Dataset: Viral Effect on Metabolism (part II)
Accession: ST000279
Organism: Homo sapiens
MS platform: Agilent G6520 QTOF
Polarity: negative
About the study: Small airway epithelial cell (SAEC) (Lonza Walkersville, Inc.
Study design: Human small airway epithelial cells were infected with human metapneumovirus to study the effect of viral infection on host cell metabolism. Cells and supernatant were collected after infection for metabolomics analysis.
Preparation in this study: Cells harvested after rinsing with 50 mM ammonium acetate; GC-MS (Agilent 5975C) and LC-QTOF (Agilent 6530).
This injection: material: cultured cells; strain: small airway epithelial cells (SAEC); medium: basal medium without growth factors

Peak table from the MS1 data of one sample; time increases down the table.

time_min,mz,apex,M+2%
0.16,227.075,1.6e3,-
0.17,347.176,2.2e3,-
0.17,504.232,1.8e3,-
0.17,361.189,1.7e3,-
0.17,239.077,1.6e3,-
0.17,555.205,1.5e3,-
0.17,185.027,1.4e3,-
0.17,279.136,1.4e3,-
0.19,285.262,1.6e3,-
0.22,265.031,1.3e3,-
0.27,391.238,1.4e3,-
0.29,254.074,1.5e3,-
0.29,275.218,1.2e3,-
0.36,418.251,1.5e3,-
0.36,434.288,1.5e3,-
0.37,473.287,1.4e3,-
0.39,365.252,1.5e3,-
0.39,352.093,1.5e3,-
0.41,341.029,1.9e3,-
0.41,285.258,1.2e3,-
0.41,258.922,1.2e3,-
0.41,289.106,1.2e3,-
0.42,312.987,2.0e3,-
0.42,287.045,1.4e3,-
0.44,304.172,1.3e3,-
0.44,441.115,1.2e3,-
0.47,250.040,1.3e3,-
0.47,489.298,1.2e3,-
0.47,591.339,1.2e3,-
0.49,459.302,1.3e3,-
0.49,269.044,1.3e3,-
0.49,404.230,1.2e3,-
0.49,463.285,1.2e3,-
0.51,391.235,1.4e3,-
0.52,345.003,1.6e3,-
0.52,277.055,1.5e3,-
0.52,582.365,1.2e3,-
0.54,404.232,1.2e3,-
0.56,388.812,1.3e3,-
0.59,352.093,1.6e3,-
